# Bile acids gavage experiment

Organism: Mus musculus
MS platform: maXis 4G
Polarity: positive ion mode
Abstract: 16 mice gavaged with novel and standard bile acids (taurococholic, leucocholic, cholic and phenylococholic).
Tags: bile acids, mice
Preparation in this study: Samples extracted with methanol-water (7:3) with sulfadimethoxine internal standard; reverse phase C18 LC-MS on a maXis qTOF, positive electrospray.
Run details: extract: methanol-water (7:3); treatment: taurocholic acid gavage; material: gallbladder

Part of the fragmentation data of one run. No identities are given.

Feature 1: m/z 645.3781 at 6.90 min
m/z | intensidade %
:-: | :-:
96.0483 | 7.8
122.0628 | 20.5
135.0040 | 10.2
140.0717 | 28.2
152.0723 | 30.6
170.0810 | 10.8
188.0917 | 63.9
206.1011 | 10.1
220.0377 | 12.9
283.0175 | 10.8
294.0732 | 15.2
341.3036 | 100.0
342.3087 | 26.1
343.3147 | 9.4
542.3265 | 11.2
543.3231 | 6.9
560.3283 | 16.1
561.3454 | 6.8

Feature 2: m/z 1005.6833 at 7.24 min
m/z | intensidade %
:-: | :-:
104.1124 | 16.2
184.0789 | 4.5
237.1043 | 3.5
487.2686 | 6.4
503.2791 | 3.9
506.3452 | 4.5
524.3701 | 100.0
525.3653 | 20.0
526.3719 | 7.0
546.2620 | 4.0
546.3456 | 46.8
547.3462 | 6.6
548.3523 | 6.4
647.2614 | 3.4
769.5305 | 3.4

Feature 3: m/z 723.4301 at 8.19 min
m/z | intensidade %
:-: | :-:
184.0746 | 11.3
373.2100 | 100.0
374.2116 | 24.5
664.4634 | 8.2

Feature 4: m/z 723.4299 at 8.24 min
m/z | intensidade %
:-: | :-:
121.1040 | 4.5
129.0936 | 4.2
161.1127 | 6.4
184.0697 | 20.9
185.0751 | 6.7
193.0852 | 6.6
220.9962 | 4.3
235.1230 | 3.8
238.2516 | 4.2
307.1813 | 4.0
369.1404 | 4.0
373.2120 | 100.0
374.2149 | 23.1
375.2135 | 6.5
394.2746 | 5.2
395.2978 | 5.2
540.4787 | 11.4
664.4506 | 4.9

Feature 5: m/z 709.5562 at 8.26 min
m/z | intensidade %
:-: | :-:
147.1033 | 4.5
184.0761 | 4.2
192.0722 | 3.6
263.1893 | 3.6
351.2293 | 12.9
352.2066 | 5.2
353.1779 | 3.6
353.2636 | 100.0
354.1932 | 3.6
354.2704 | 15.6
355.2204 | 3.4
355.2780 | 3.4
366.1027 | 3.1
373.2168 | 3.5
379.2793 | 66.3
380.2814 | 15.0
385.1787 | 3.1

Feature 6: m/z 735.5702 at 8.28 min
m/z | intensidade %
:-: | :-:
184.0751 | 100.0
185.0795 | 8.3
349.2056 | 4.5
377.2604 | 3.1
379.2799 | 59.7
380.2841 | 12.1

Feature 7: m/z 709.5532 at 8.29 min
m/z | intensidade %
:-: | :-:
123.0458 | 4.1
135.0495 | 4.3
147.1000 | 4.0
153.0956 | 4.5
179.1206 | 4.0
183.1160 | 4.0
184.0753 | 28.7
199.0314 | 5.1
248.0945 | 4.2
351.2328 | 18.0
353.2655 | 100.0
354.2682 | 21.9
355.1045 | 4.5
373.1960 | 4.0
379.2798 | 87.9
380.2821 | 17.7
381.2913 | 9.3
527.1779 | 4.0

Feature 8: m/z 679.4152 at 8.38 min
m/z | intensidade %
:-: | :-:
184.0731 | 12.5
325.2093 | 100.0
326.2130 | 16.0
379.2851 | 3.4
679.4167 | 17.3

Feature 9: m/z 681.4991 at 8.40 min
m/z | intensidade %
:-: | :-:
184.0737 | 21.7
325.1587 | 3.3
325.2088 | 100.0
326.2113 | 23.6
327.2223 | 4.6
349.2151 | 5.7
376.2383 | 3.1
379.2766 | 4.6
679.4119 | 24.2

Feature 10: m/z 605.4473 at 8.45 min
m/z | intensidade %
:-: | :-:
104.1118 | 7.1
123.0410 | 5.1
125.0028 | 4.4
125.1156 | 5.7
175.1352 | 4.3
184.0713 | 11.0
211.0958 | 4.4
264.0573 | 4.6
269.1734 | 5.0
293.1743 | 4.9
297.1322 | 5.1
325.2086 | 100.0
326.2130 | 31.0
335.2248 | 4.5

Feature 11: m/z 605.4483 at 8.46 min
m/z | intensidade %
:-: | :-:
96.0942 | 4.0
101.0634 | 5.2
104.1287 | 3.8
119.0905 | 4.3
123.0426 | 4.3
124.0490 | 4.5
149.0979 | 3.7
171.9429 | 4.0
184.0754 | 24.4
195.1078 | 5.4
235.1278 | 3.8
325.1671 | 6.2
325.2105 | 100.0
326.2149 | 21.5
398.3067 | 4.4
478.3155 | 3.8

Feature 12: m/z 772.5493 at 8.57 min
m/z | intensidade %
:-: | :-:
89.0645 | 8.9
95.0905 | 5.8
133.0894 | 7.0
135.1176 | 5.3
147.1050 | 15.0
155.1100 | 5.0
158.9682 | 6.3
159.1353 | 6.3
177.1128 | 9.6
184.0755 | 100.0
191.1274 | 14.4
217.1829 | 5.7
235.1489 | 5.9
309.1615 | 7.1
325.2220 | 5.0
439.2272 | 5.0
563.5123 | 5.2
631.5474 | 5.3

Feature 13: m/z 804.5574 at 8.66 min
m/z | intensidade %
:-: | :-:
107.0744 | 6.2
133.0881 | 14.0
145.1232 | 5.1
146.9843 | 35.6
147.1095 | 5.0
170.1039 | 4.2
173.1512 | 4.8
177.1145 | 7.0
184.0741 | 100.0
185.0804 | 6.3
191.1273 | 13.6
279.1729 | 6.0
283.1700 | 4.4
625.5264 | 11.4
746.4897 | 4.7
749.4933 | 9.3
750.5229 | 4.7
802.5298 | 4.7

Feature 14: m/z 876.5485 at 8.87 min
m/z | intensidade %
:-: | :-:
86.1033 | 7.1
89.0620 | 6.6
133.0887 | 8.7
146.9867 | 28.8
184.0735 | 16.9
203.1662 | 7.6
205.1447 | 6.7
385.2703 | 7.5
671.4876 | 6.9
690.5034 | 6.6
693.4840 | 87.4
694.4872 | 40.1
695.4914 | 17.5
698.5323 | 6.1
808.5825 | 12.2
817.4748 | 51.6
818.4821 | 36.6
876.5518 | 100.0

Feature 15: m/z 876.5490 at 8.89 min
m/z | intensidade %
:-: | :-:
86.1052 | 7.1
133.0852 | 10.8
146.9847 | 48.3
147.1040 | 11.6
177.1141 | 18.5
184.0759 | 12.8
191.1262 | 17.6
671.4980 | 10.0
693.4800 | 100.0
694.4844 | 36.2
695.4929 | 8.1
749.5042 | 12.9
808.4752 | 8.8
808.5734 | 16.0
817.4764 | 43.2
818.4722 | 35.3
819.4824 | 17.2
876.5554 | 91.9

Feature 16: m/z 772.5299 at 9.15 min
m/z | intensidade %
:-: | :-:
89.0633 | 7.7
96.0956 | 5.2
103.0804 | 6.5
133.0864 | 21.3
146.9867 | 6.1
147.1065 | 8.7
163.1200 | 5.5
184.0744 | 100.0
191.1263 | 14.8
205.1525 | 7.4
227.1339 | 5.0
249.1717 | 5.8
285.1598 | 5.1
385.2728 | 11.4
388.2616 | 6.2
475.2848 | 5.1
593.4567 | 7.5
769.3670 | 5.7

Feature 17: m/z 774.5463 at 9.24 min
m/z | intensidade %
:-: | :-:
87.0498 | 9.6
89.0670 | 6.3
133.0891 | 15.3
143.1087 | 7.7
147.1080 | 12.7
148.1081 | 7.2
177.1171 | 7.6
184.0746 | 100.0
184.8882 | 8.2
191.1317 | 10.9
205.1477 | 7.3
213.1099 | 10.4
250.1775 | 4.8
257.1403 | 6.0
285.1686 | 6.9
385.2723 | 14.6
461.2748 | 5.5
565.3629 | 5.1

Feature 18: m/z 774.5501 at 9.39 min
m/z | intensidade %
:-: | :-:
97.1034 | 12.7
103.0788 | 13.0
133.0871 | 24.0
145.1248 | 22.5
146.9815 | 19.3
147.1021 | 20.9
178.1152 | 20.6
184.0748 | 100.0
189.1193 | 8.3
191.1303 | 27.4
203.1656 | 10.7
205.1393 | 12.5
213.1067 | 9.0
235.1562 | 14.0
249.1732 | 8.6
416.3204 | 8.5
463.3429 | 9.3
477.3062 | 8.9

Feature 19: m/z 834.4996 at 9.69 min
m/z | intensidade %
:-: | :-:
86.1000 | 4.0
133.0886 | 11.5
159.1441 | 4.6
177.1094 | 4.4
184.0751 | 100.0
185.0750 | 10.5
205.1503 | 4.8
207.9996 | 9.6
208.1459 | 4.2
213.1120 | 4.0
249.1739 | 6.8
327.2139 | 4.0
360.3197 | 4.0
649.5134 | 5.8
651.5353 | 9.5
775.5287 | 3.9
832.5673 | 3.9
834.5055 | 51.9

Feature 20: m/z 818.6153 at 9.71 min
m/z | intensidade %
:-: | :-:
89.0641 | 6.2
133.0877 | 6.2
177.1105 | 4.7
184.0735 | 33.8
191.1307 | 3.9
205.1430 | 4.5
481.2820 | 100.0
482.2868 | 27.6
483.2874 | 6.1
675.5222 | 3.3

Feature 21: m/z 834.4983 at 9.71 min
m/z | intensidade %
:-: | :-:
133.0845 | 5.4
146.9827 | 5.7
147.1022 | 5.1
161.1203 | 4.1
177.1165 | 5.1
184.0734 | 100.0
185.9948 | 9.7
191.1278 | 5.0
203.1616 | 3.9
205.1479 | 6.3
227.1305 | 4.2
235.1530 | 5.8
360.3235 | 4.7
387.2279 | 5.1
649.5228 | 4.4
773.5093 | 5.7
832.5679 | 4.0
834.5015 | 35.5

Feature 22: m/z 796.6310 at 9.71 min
m/z | intensidade %
:-: | :-:
133.0919 | 18.6
147.1037 | 15.6
177.1134 | 11.0
184.0763 | 44.3
191.1297 | 10.3
199.0900 | 12.6
202.1193 | 11.8
205.1387 | 16.4
217.1894 | 9.7
263.1833 | 11.8
291.1064 | 11.3
338.3431 | 10.4
347.1741 | 100.0
348.1801 | 23.0
403.2369 | 59.7
404.2478 | 10.3
459.3004 | 32.5
460.3062 | 15.1

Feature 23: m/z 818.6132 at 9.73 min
m/z | intensidade %
:-: | :-:
133.0900 | 4.6
147.1046 | 10.5
159.1402 | 3.4
177.1138 | 4.0
184.0749 | 47.2
191.1270 | 7.9
205.1423 | 3.1
360.3207 | 3.9
389.3075 | 4.1
481.2831 | 100.0
482.2858 | 20.9

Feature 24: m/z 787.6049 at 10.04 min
m/z | intensidade %
:-: | :-:
164.0114 | 10.6
184.0756 | 100.0
185.0755 | 6.4
191.1209 | 3.1
265.2528 | 4.1
385.2706 | 4.1
645.4832 | 11.0
646.4860 | 3.6
649.5199 | 29.9
650.5161 | 9.1
743.4695 | 4.7

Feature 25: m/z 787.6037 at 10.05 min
m/z | intensidade %
:-: | :-:
164.0097 | 9.1
177.1139 | 4.5
184.0709 | 100.0
185.0753 | 6.2
265.2462 | 3.5
354.2699 | 4.8
645.4721 | 9.0
649.5054 | 38.4
650.5077 | 12.0
743.4383 | 5.0
787.6033 | 3.4

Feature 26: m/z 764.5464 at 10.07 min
m/z | intensidade %
:-: | :-:
91.0555 | 9.1
95.0792 | 6.2
109.0901 | 16.5
117.0759 | 8.0
181.0813 | 6.7
184.0754 | 100.0
185.0691 | 8.9
239.2407 | 9.2
244.9792 | 6.7
295.1588 | 6.8
385.2687 | 9.3
393.2287 | 9.5
537.3287 | 6.6
623.4315 | 12.5
623.5070 | 88.4
624.4280 | 6.5
624.5081 | 45.2
625.5064 | 11.0

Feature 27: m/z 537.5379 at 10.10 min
m/z | intensidade %
:-: | :-:
200.9532 | 6.7
281.2904 | 12.9
282.2745 | 100.0
283.2784 | 21.4
299.3006 | 11.2

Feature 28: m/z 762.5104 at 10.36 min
m/z | intensidade %
:-: | :-:
86.1030 | 4.6
133.0892 | 5.0
162.0507 | 5.6
164.0124 | 18.3
168.0760 | 3.7
184.0745 | 100.0
185.0743 | 6.8
193.1295 | 3.8
194.1203 | 4.5
215.0654 | 3.7
372.2355 | 3.8
599.5081 | 4.5
621.4846 | 6.0
622.4756 | 5.1
623.4965 | 20.1
624.5021 | 13.2
670.9500 | 3.9
760.5875 | 4.9

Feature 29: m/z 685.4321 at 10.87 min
m/z | intensidade %
:-: | :-:
101.0611 | 6.3
118.0978 | 6.8
133.0889 | 7.2
135.0034 | 11.9
181.0822 | 7.3
193.0738 | 8.9
223.1310 | 6.9
226.9491 | 12.0
283.1082 | 8.0
325.1697 | 7.2
367.2302 | 6.8
385.2606 | 6.8
411.2760 | 6.9
479.3292 | 7.0
617.5163 | 6.9
618.5320 | 6.5
683.6392 | 6.4
685.4290 | 100.0

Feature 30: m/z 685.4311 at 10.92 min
m/z | intensidade %
:-: | :-:
195.1008 | 9.6
197.0574 | 6.8
216.9253 | 6.4
221.1091 | 7.2
226.9468 | 11.3
244.9805 | 8.1
265.1433 | 6.6
301.0169 | 7.2
319.1888 | 6.8
323.1460 | 6.3
325.1400 | 7.3
343.2176 | 6.4
349.2430 | 7.4
355.0962 | 7.1
421.1923 | 6.8
552.3315 | 6.7
615.2728 | 6.6
685.4318 | 100.0

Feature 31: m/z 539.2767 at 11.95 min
m/z | intensidade %
:-: | :-:
90.9834 | 10.0
195.1019 | 11.2
264.2690 | 100.0
265.2764 | 14.7
267.1188 | 8.8
268.9356 | 7.1
281.2949 | 7.0
282.2798 | 18.5
295.1454 | 9.9
299.3048 | 8.3
300.2902 | 10.5
309.1538 | 7.8
323.1539 | 8.4
504.4939 | 7.3
520.5179 | 15.2
537.2634 | 11.6
537.3083 | 7.8
539.2808 | 9.6

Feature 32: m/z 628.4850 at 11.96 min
m/z | intensidade %
:-: | :-:
176.0593 | 8.3
181.0822 | 8.4
183.0677 | 7.5
193.0974 | 5.8
195.1044 | 15.0
210.1125 | 5.0
233.0596 | 5.4
235.1325 | 6.0
253.1049 | 8.1
297.0922 | 6.2
321.1549 | 5.7
355.0652 | 7.0
389.2385 | 5.0
483.2405 | 6.1
560.5043 | 100.0
561.5016 | 35.9
562.5127 | 14.4

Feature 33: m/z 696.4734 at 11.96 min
m/z | intensidade %
:-: | :-:
121.0664 | 4.7
151.0654 | 6.2
177.0924 | 8.1
181.0740 | 4.5
197.0770 | 5.2
209.0789 | 7.7
211.0977 | 4.8
238.1290 | 5.9
295.1574 | 11.3
311.2788 | 5.5
321.1131 | 4.3
352.1413 | 4.4
559.5146 | 5.5
560.5013 | 100.0
561.5004 | 33.1
562.5049 | 7.1
563.5010 | 6.1
657.4366 | 4.5

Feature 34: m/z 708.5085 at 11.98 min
m/z | intensidade %
:-: | :-:
401.1826 | 4.6
439.2135 | 11.1
495.2644 | 72.5
496.2709 | 21.5
497.2770 | 5.0
551.3203 | 97.5
552.2318 | 5.0
552.3246 | 34.1
553.3392 | 8.9
607.2983 | 6.0
607.3856 | 100.0
608.3913 | 62.0
639.5012 | 5.0
640.5073 | 5.6
663.4501 | 86.1
664.4487 | 40.5
665.4531 | 8.4
708.5167 | 5.7

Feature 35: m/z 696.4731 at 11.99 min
m/z | intensidade %
:-: | :-:
161.0199 | 10.2
165.0824 | 4.9
183.0728 | 5.5
191.0914 | 4.8
207.0880 | 4.7
221.1174 | 5.1
226.9543 | 4.6
263.1262 | 4.6
307.3295 | 5.6
351.1711 | 4.9
394.2430 | 4.9
403.3622 | 5.2
428.3012 | 4.6
560.4256 | 9.4
560.5018 | 100.0
561.4515 | 5.8
561.4998 | 43.6
562.5054 | 8.7

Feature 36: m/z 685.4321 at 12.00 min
m/z | intensidade %
:-: | :-:
685.4282 | 100.0

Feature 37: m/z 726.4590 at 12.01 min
m/z | intensidade %
:-: | :-:
685.4275 | 100.0
686.4315 | 42.3
687.4346 | 10.2

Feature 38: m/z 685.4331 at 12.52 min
m/z | intensidade %
:-: | :-:
91.0794 | 3.2
123.0453 | 7.3
134.9970 | 3.7
183.0734 | 3.7
193.0882 | 3.7
230.9807 | 3.1
239.0819 | 4.8
256.1267 | 3.3
269.1281 | 3.5
296.1523 | 3.1
297.1354 | 4.2
353.1697 | 3.2
369.1893 | 3.6
385.1832 | 4.4
615.5023 | 35.7
616.4996 | 10.7
617.4890 | 6.2
685.4381 | 100.0

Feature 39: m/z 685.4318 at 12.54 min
m/z | intensidade %
:-: | :-:
123.0470 | 4.7
133.0217 | 2.7
176.0697 | 2.6
181.0823 | 3.3
193.0843 | 2.6
217.0426 | 2.1
249.1001 | 2.3
252.9646 | 1.9
309.1749 | 2.3
323.1850 | 1.9
327.2341 | 3.2
329.1492 | 2.2
369.1898 | 3.0
439.2419 | 1.9
615.4464 | 2.2
615.4941 | 21.9
616.4964 | 7.4
685.4362 | 100.0

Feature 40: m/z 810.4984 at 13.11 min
m/z | intensidade %
:-: | :-:
146.9834 | 12.9
154.9732 | 5.2
164.0094 | 16.7
184.0753 | 92.2
185.0773 | 8.3
463.2218 | 19.9
506.2539 | 7.9
625.5217 | 11.4
626.5274 | 7.2
649.5231 | 7.9
650.5181 | 6.6
671.5104 | 9.4
672.4974 | 11.5
749.4953 | 6.1
769.4897 | 13.1
808.4896 | 5.9
808.5803 | 17.5
810.5048 | 100.0

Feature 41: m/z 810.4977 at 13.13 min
m/z | intensidade %
:-: | :-:
120.9695 | 5.1
146.9836 | 15.0
164.0102 | 18.2
167.9824 | 4.9
184.0745 | 100.0
349.2248 | 4.3
528.2507 | 4.5
625.5194 | 8.8
671.5022 | 18.0
672.5056 | 11.3
749.5212 | 7.2
750.5174 | 7.6
750.5735 | 5.1
769.4738 | 8.7
770.4888 | 8.4
808.4905 | 12.7
808.5798 | 12.5
810.5013 | 79.3

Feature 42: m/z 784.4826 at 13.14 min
m/z | intensidade %
:-: | :-:
146.9832 | 6.1
164.0102 | 39.0
167.9858 | 4.4
184.0754 | 100.0
185.0763 | 6.2
599.4995 | 5.7
625.5233 | 9.4
643.4595 | 4.4
645.4824 | 4.9
646.4927 | 4.3
647.5037 | 25.0
648.5070 | 5.6
723.4999 | 3.6
724.5010 | 5.2
743.4578 | 8.7
745.4830 | 16.3
782.5698 | 10.6
784.4789 | 50.8

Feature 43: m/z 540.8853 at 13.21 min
m/z | intensidade %
:-: | :-:
90.9807 | 5.9
135.0059 | 9.4
191.0690 | 5.5
193.0941 | 5.9
200.9527 | 100.0
221.1151 | 5.7
255.0745 | 7.1
256.2592 | 7.5
309.1300 | 6.1
312.2878 | 6.4
336.9287 | 12.3
403.8566 | 5.4
470.2517 | 5.4
538.3719 | 6.8
539.2766 | 8.4
539.3145 | 10.1

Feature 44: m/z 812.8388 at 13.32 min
m/z | intensidade %
:-: | :-:
146.9814 | 13.8
158.9666 | 8.8
164.0087 | 14.0
184.0746 | 100.0
200.9505 | 35.6
207.9973 | 9.4
226.9527 | 32.8
270.9790 | 8.8
336.9214 | 38.8
338.1660 | 6.8
404.9123 | 19.2
430.9118 | 7.3
472.9044 | 17.5
626.5693 | 9.7
718.8644 | 7.7
769.4650 | 9.0
809.5747 | 11.0
810.5021 | 21.0

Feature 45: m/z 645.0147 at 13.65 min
m/z | intensidade %
:-: | :-:
135.0065 | 100.0
136.0045 | 29.4
167.0818 | 33.3
269.1374 | 27.6
271.9019 | 26.2
338.9901 | 32.3
351.9417 | 30.1
359.0339 | 24.1
402.9082 | 39.3
403.9854 | 30.8
414.9002 | 28.7
417.8189 | 25.9
465.0103 | 24.4
473.8982 | 29.4
513.2150 | 25.2
527.8874 | 31.2
537.8120 | 28.0
645.0233 | 81.5

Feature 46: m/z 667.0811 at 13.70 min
m/z | intensidade %
:-: | :-:
249.1121 | 6.7
281.9958 | 5.9
332.9930 | 5.8
349.8485 | 5.8
415.7693 | 6.2
507.0392 | 5.2
540.0027 | 21.4
558.0085 | 6.6
622.0270 | 100.0
623.0248 | 12.8
